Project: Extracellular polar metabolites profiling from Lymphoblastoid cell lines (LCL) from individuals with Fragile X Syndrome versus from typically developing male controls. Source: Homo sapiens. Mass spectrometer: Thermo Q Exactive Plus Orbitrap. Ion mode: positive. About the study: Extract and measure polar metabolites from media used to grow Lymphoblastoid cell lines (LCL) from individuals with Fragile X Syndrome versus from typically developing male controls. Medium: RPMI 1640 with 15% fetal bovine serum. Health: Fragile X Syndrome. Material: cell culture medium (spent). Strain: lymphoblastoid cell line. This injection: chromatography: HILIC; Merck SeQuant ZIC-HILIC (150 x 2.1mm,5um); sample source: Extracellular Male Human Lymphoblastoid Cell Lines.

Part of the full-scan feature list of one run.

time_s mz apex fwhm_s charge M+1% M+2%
216 228.123 3.1e4 25 - - -
217 233.092 4.8e4 17 - - -
217 165.077 4.3e4 93 - - -
217 186.944 3.8e4 30 - - -
217 388.254 3.4e4 15 - - -
217 131.081 3.3e4 51 - - -
217 269.211 3.0e4 12 - - -
219 74.098 8.6e4 12 - - -
219 124.041 6.8e4 17 - - -
219 129.066 5.7e4 121 - - -
219 130.065 4.4e4 38 - - -
219 141.051 3.4e4 23 - - -
220 279.116 3.9e4 12 - - -
220 232.118 3.5e4 28 - - -
222 139.050 2.0e5 30 - - -
222 87.056 7.8e4 136 - - -
222 74.099 5.4e4 19 - - -
222 980.274 3.2e4 12 - - -
223 120.044 6.7e4 22 - - -
223 344.227 3.9e4 10 - - -
223 154.912 3.4e4 26 - - -
223 285.334 3.0e4 10 - - -
225 242.113 6.9e4 39 - - -
226 120.056 1.3e5 16 - - -
226 89.108 6.4e4 130 - - -
226 195.076 5.2e4 26 - - -
226 156.042 5.1e4 29 - - -
226 209.102 4.3e4 26 - - -
226 169.108 4.3e4 17 - - -
226 234.918 3.8e4 23 - - -
226 135.066 3.7e4 123 - - -
226 161.082 3.5e4 39 - - -
226 76.357 3.2e4 25 - - -
228 170.064 9.5e4 20 - - -
228 133.079 6.3e4 65 - - -
228 153.066 5.3e4 41 - - -
228 100.040 5.0e4 58 - - -
228 339.264 4.9e4 94 - - -
228 532.353 4.4e4 12 - - -
228 185.128 4.0e4 10 - - -
229 196.077 2.4e5 14 - - -
229 121.040 2.4e5 19 - - -
229 193.097 8.9e4 16 - - -
229 152.077 8.8e4 9 - - -
229 113.090 6.5e4 96 - - -
229 551.631 5.2e4 25 - - -
229 185.201 4.9e4 16 - - -
229 181.097 4.3e4 28 - - -
229 162.102 4.1e4 89 - - -
229 205.108 3.9e4 23 - - -
229 133.105 3.9e4 36 - - -
229 335.095 3.7e4 9 - - -
229 146.060 3.5e4 14 - - -
230 271.074 2.6e5 19 1 19 -
230 230.248 1.9e5 22 1 19 -
230 91.055 1.4e5 16 - - -
230 151.097 1.4e5 45 - - -
230 148.087 1.1e5 30 - - -
230 347.140 1.0e5 10 - - -
230 286.103 1.0e5 16 - - -
230 142.097 6.7e4 68 - - -
230 191.092 6.0e4 14 - - -
230 154.075 6.0e4 14 - - -
230 182.092 5.6e4 45 - - -
230 155.093 5.5e4 22 - - -
230 308.085 4.9e4 12 - - -
230 103.087 4.6e4 39 - - -
230 186.008 4.5e4 46 - - -
230 96.056 4.4e4 83 - - -
230 212.212 4.4e4 89 - - -
230 214.108 3.8e4 16 - - -
230 174.149 3.5e4 14 - - -
230 86.084 3.5e4 14 - - -
230 166.064 3.5e4 20 - - -
230 343.295 3.0e4 16 - - -
232 171.078 3.0e5 16 - - -
232 142.086 1.9e5 22 - - -
232 152.065 1.2e5 25 - - -
232 152.065 9.6e4 10 - - -
232 140.070 6.3e4 23 - - -
232 95.086 4.7e4 14 - - -
232 159.100 4.4e4 122 - - -
232 300.201 3.4e4 16 - - -
233 154.061 3.3e5 20 - - -
233 170.091 1.6e5 17 - - -
233 170.154 8.9e4 14 - - -
233 244.154 8.3e4 26 - - -
233 106.065 7.7e4 19 - - -
233 183.149 6.3e4 149 - - -
233 195.081 5.9e4 14 - - -
233 229.191 5.8e4 81 - - -
233 274.055 5.4e4 14 - - -
233 388.341 4.7e4 122 - - -
233 200.128 4.5e4 28 - - -
233 178.035 4.2e4 22 - - -
233 156.102 3.9e4 19 - - -
235 305.085 1.3e5 23 - - -
235 186.076 1.1e5 19 - - -
235 122.060 1.0e5 19 - - -
235 153.077 9.4e4 28 - - -
235 378.148 6.0e4 23 - - -
235 141.077 3.4e4 6 - - -
236 170.099 5.5e4 10 - - -
236 358.233 4.5e4 102 - - -
236 520.374 4.2e4 74 - - -
236 157.994 3.2e4 26 - - -
238 124.042 7.0e4 10 - - -
238 234.134 6.5e4 55 - - -
238 287.080 4.8e4 22 - - -
239 377.145 3.2e5 20 - - -
239 250.051 1.1e5 80 - - -
239 206.117 6.4e4 25 - - -
239 245.149 4.3e4 55 - - -
239 88.079 4.2e4 7 - - -
239 71.069 4.2e4 10 - - -
239 164.070 4.1e4 12 - - -
241 167.081 1.5e5 38 - - -
241 399.127 1.0e5 16 - - -
241 123.092 8.3e4 58 - - -
241 98.080 5.8e4 136 - - -
241 417.376 5.7e4 135 - - -
241 206.081 4.6e4 16 - - -
241 261.121 4.5e4 20 - - -
241 285.200 4.5e4 25 - - -
241 170.117 4.2e4 20 - - -
241 247.144 4.1e4 12 - - -
241 532.353 3.6e4 22 - - -
241 113.082 3.4e4 12 - - -
242 162.055 1.5e5 16 - - -
242 132.056 5.5e4 25 - - -
242 180.113 4.1e4 39 - - -
243 117.960 5.3e4 97 - - -
243 195.113 4.8e4 55 - - -
243 184.206 4.3e4 17 - - -
243 186.123 3.7e4 9 - - -
243 246.133 3.2e4 17 - - -
245 198.076 8.6e4 25 - - -
245 192.138 4.6e4 13 - - -
245 109.101 3.8e4 12 - - -
245 181.133 3.5e4 49 - - -
245 240.102 3.0e4 9 - - -
246 312.130 4.0e5 19 1 16 -
246 141.051 4.7e4 14 - - -
246 185.184 2.8e4 15 - - -
248 180.088 2.8e5 19 - - -
248 129.055 7.0e4 62 - - -
248 209.128 4.5e4 33 - - -
248 560.470 4.3e4 90 - - -
248 115.954 3.8e4 13 - - -
248 173.081 3.7e4 10 - - -
249 357.087 8.6e4 27 - - -
249 182.084 6.8e4 16 - - -
249 165.077 4.4e4 20 - - -
249 172.112 4.2e4 113 - - -
249 247.129 4.0e4 22 - - -
249 119.090 3.9e4 97 - - -
251 190.107 3.6e5 35 1 11 -
251 91.055 1.4e5 12 - - -
251 85.029 7.7e4 20 - - -
251 201.196 5.2e4 20 - - -
251 189.113 5.1e4 13 - - -
251 610.183 4.8e4 13 - - -
251 198.112 4.8e4 30 - - -
251 229.118 4.3e4 25 - - -
251 117.066 4.3e4 106 - - -
251 551.631 4.2e4 16 - - -
251 204.223 3.7e4 10 - - -
251 187.108 3.1e4 12 - - -
251 228.123 3.1e4 10 - - -
252 273.059 3.3e5 13 - - -
252 335.125 5.0e4 13 - - -
252 156.042 4.1e4 7 - - -
254 158.081 2.1e5 26 - - -
254 289.033 7.0e4 14 - - -
254 138.043 6.2e4 13 - - -
254 194.081 5.7e4 30 - - -
254 88.112 5.6e4 110 - - -
254 214.099 3.6e4 9 - - -
255 296.135 3.0e5 14 1 18 -
255 84.056 8.1e4 48 - - -
255 168.113 6.3e4 132 - - -
255 230.138 4.8e4 19 - - -
255 123.067 4.4e4 16 - - -
255 213.123 4.1e4 22 - - -
255 146.154 4.1e4 9 - - -
255 269.211 3.9e4 14 - - -
256 268.104 1.6e5 16 - - -
256 140.070 1.2e5 25 - - -
256 257.149 1.2e5 29 - - -
256 233.067 6.3e4 12 - - -
256 110.097 5.1e4 113 - - -
256 264.144 4.6e4 13 - - -
256 163.075 4.3e4 36 - - -
256 183.087 4.1e4 25 - - -
256 132.981 3.9e4 90 - - -
258 180.065 2.9e5 16 - - -
258 143.154 2.2e5 40 - - -
258 227.102 2.2e5 27 - - -
258 208.133 8.9e4 63 - - -
258 134.096 6.4e4 27 - - -
258 251.113 5.1e4 14 - - -
258 94.045 5.1e4 16 - - -
258 160.984 4.5e4 30 - - -
258 206.103 4.1e4 10 - - -
258 198.123 3.5e4 29 - - -
259 257.113 3.9e5 16 1 14 -
259 197.128 2.3e5 22 - - -
259 272.160 6.8e4 25 - - -
259 234.159 4.6e4 20 - - -
259 76.357 4.5e4 46 - - -
259 177.077 3.8e4 12 - - -
261 267.173 3.8e5 23 - - -
261 140.037 8.5e4 26 - - -
261 153.138 6.6e4 123 - - -
261 191.093 5.5e4 20 - - -
261 216.123 5.1e4 38 - - -
261 175.119 4.4e4 77 - - -
261 685.202 4.3e4 10 - - -
262 289.100 2.1e5 29 - - -
262 258.132 1.2e5 37 - - -
262 175.086 9.6e4 56 - - -
262 200.201 6.0e4 66 - - -
262 150.066 5.1e4 26 - - -
264 178.108 5.5e4 103 - - -
265 669.204 1.9e5 17 1 36 -
265 441.216 5.3e4 9 - - -
267 258.108 3.4e5 17 - - -
267 228.086 2.4e5 23 - - -
267 244.097 2.1e5 24 - - -
267 134.027 1.1e5 16 - - -
267 705.224 9.8e4 16 - - -
267 419.061 8.0e4 37 - - -
267 160.097 7.9e4 30 - - -
267 268.176 5.7e4 24 - - -
267 155.093 4.6e4 30 - - -
268 305.124 3.2e5 23 - - -
268 253.131 9.2e4 24 - - -
268 280.090 7.5e4 17 - - -
268 215.103 6.4e4 24 - - -
268 104.037 5.8e4 133 - - -
268 190.050 5.7e4 26 - - -
268 263.081 5.3e4 11 - - -
269 217.064 1.5e5 27 - - -
269 88.278 1.2e5 26 - - -
269 419.195 8.5e4 17 - - -
269 710.198 7.1e4 33 - - -
269 574.224 6.0e4 11 - - -
269 116.034 5.5e4 10 - - -
269 179.118 4.5e4 24 - - -
271 90.055 3.4e5 19 - - -
271 727.207 2.4e5 19 1 49 -
271 398.174 1.5e5 23 - - -
271 162.038 1.4e5 27 - - -
271 245.149 4.8e4 13 - - -
271 204.123 4.4e4 11 - - -
271 117.066 4.2e4 14 - - -
272 290.153 1.8e5 16 - - -
272 369.149 9.9e4 20 - - -
272 111.020 8.3e4 40 - - -
272 409.174 6.3e4 9 - - -
274 213.138 2.9e5 40 - - -
274 325.121 1.9e5 29 - - -
274 275.138 1.3e5 19 - - -
274 550.195 1.3e5 14 - - -
274 291.126 1.2e5 11 - - -
274 229.133 9.2e4 33 - - -
274 162.112 8.7e4 34 - - -
274 176.037 7.6e4 20 - - -
274 123.067 7.1e4 13 - - -
274 246.114 7.0e4 14 - - -
274 174.112 6.8e4 19 - - -
274 217.118 5.7e4 20 - - -
274 159.100 5.1e4 9 - - -
274 156.102 5.1e4 33 - - -
274 165.077 4.9e4 10 - - -
275 353.138 3.5e5 26 - - -
275 353.134 3.0e5 21 - - -
275 198.095 1.8e5 20 - - -
275 134.117 1.4e5 20 - - -
275 212.103 1.3e5 23 - - -
275 347.082 1.3e5 23 - - -
275 220.069 1.2e5 17 - - -
275 267.077 1.1e5 19 - - -
275 198.099 9.0e4 9 - - -
275 136.062 8.8e4 42 - - -
275 153.139 8.6e4 10 - - -
275 597.204 8.2e4 17 - - -
275 186.112 7.9e4 16 - - -
275 247.144 7.4e4 20 - - -
275 81.070 5.9e4 11 - - -
275 269.211 5.8e4 14 - - -
275 201.196 5.3e4 13 - - -
277 161.046 2.1e5 24 - - -
277 221.115 1.2e5 16 - - -
277 203.081 1.1e5 17 - - -
277 371.167 1.1e5 9 - - -
277 749.187 9.5e4 27 - - -
277 91.052 8.6e4 29 - - -
277 252.090 8.5e4 24 - - -
277 88.112 7.6e4 46 - - -
277 168.077 6.1e4 7 - - -
277 71.050 5.8e4 20 - - -
278 397.080 3.1e5 46 - - -
278 203.110 2.0e5 16 - - -
278 709.196 1.8e5 42 - - -
278 353.087 1.4e5 17 - - -
278 329.093 1.3e5 24 - - -
278 265.136 8.3e4 19 - - -
278 326.377 7.9e4 11 - - -
278 320.096 5.3e4 7 - - -
278 277.100 5.2e4 10 - - -
278 162.091 4.0e4 16 - - -
279 174.058 3.9e5 24 - - -
279 128.071 3.5e5 34 - - -
279 184.060 1.3e5 24 - - -
279 151.097 1.3e5 70 - - -
279 328.138 1.1e5 37 - - -
279 273.123 9.0e4 53 - - -
279 356.124 9.0e4 24 - - -
279 175.090 6.9e4 16 - - -
279 129.066 6.6e4 9 - - -
279 160.046 6.3e4 7 - - -
281 81.045 3.0e5 14 - - -
281 91.055 2.6e5 29 - - -
281 198.080 2.4e5 19 - - -
281 146.117 2.0e5 37 - - -
281 156.077 1.9e5 24 - - -
281 177.102 1.2e5 37 - - -
281 124.041 1.2e5 53 - - -
281 127.050 1.1e5 20 - - -
281 157.097 1.0e5 23 - - -
281 165.138 9.4e4 19 - - -
281 189.069 7.3e4 30 - - -
282 114.038 3.6e5 10 - - -
282 358.154 1.6e5 14 - - -
282 126.055 1.3e5 21 - - -
284 114.076 3.0e5 7 - - -
284 114.027 3.0e5 16 - - -
284 114.105 2.9e5 13 - - -
284 311.146 2.3e5 14 - - -
284 155.093 1.8e5 19 - - -
284 167.076 1.5e5 19 - - -
284 598.347 1.0e5 14 - - -
284 165.113 8.4e4 56 - - -
284 158.030 7.0e4 14 - - -
285 86.072 2.8e5 13 - - -
285 200.091 2.3e5 27 - - -
285 279.116 2.2e5 36 - - -
285 444.125 1.2e5 29 - - -
285 127.098 9.5e4 33 - - -
285 370.153 8.7e4 14 - - -
285 128.107 7.4e4 16 - - -
287 261.105 2.3e5 27 - - -
287 228.122 2.2e5 11 - - -
287 180.138 1.8e5 56 - - -
287 249.107 1.5e5 14 - - -
287 450.062 1.0e5 23 - - -
287 247.144 8.7e4 7 - - -
287 99.043 7.8e4 14 - - -
287 130.097 7.5e4 53 - - -
287 342.319 6.6e4 66 - - -
287 94.046 6.4e4 16 - - -
287 398.083 5.9e4 11 - - -
287 197.092 5.7e4 23 - - -
288 325.153 1.9e5 23 - - -
288 72.045 7.7e4 54 - - -
288 481.174 7.3e4 14 - - -
288 147.055 6.7e4 188 - - -
289 222.079 2.6e5 24 - - -
289 147.084 1.1e5 19 - - -
289 381.111 6.9e4 36 - - -
289 171.145 5.3e4 21 - - -
291 226.082 3.8e5 16 - - -
291 215.139 3.5e5 20 - - -
291 152.022 2.0e5 20 - - -
291 335.174 1.8e5 23 - - -
291 689.214 1.6e5 59 - - -
291 192.102 1.1e5 29 - - -
291 179.093 1.0e5 46 - - -
292 339.141 2.3e5 17 - - -
292 170.092 1.6e5 21 - - -
292 110.060 1.1e5 37 - - -
292 102.066 9.4e4 43 - - -
292 326.145 7.0e4 16 - - -
292 105.111 5.0e4 31 - - -
294 85.029 1.1e5 21 - - -
294 140.107 6.8e4 40 - - -
294 289.100 3.9e4 10 - - -
295 304.058 1.6e5 16 - - -
295 158.111 1.2e5 16 - - -
295 397.110 8.2e4 10 - - -
295 76.357 5.2e4 11 - - -
295 186.185 3.4e4 14 - - -
297 190.086 3.6e5 14 - - -
297 91.055 3.0e5 16 - - -
297 107.049 2.5e5 13 - - -
297 152.082 1.7e5 60 - - -
297 121.078 1.2e5 10 - - -
297 248.064 9.0e4 10 - - -
297 162.112 6.0e4 40 - - -
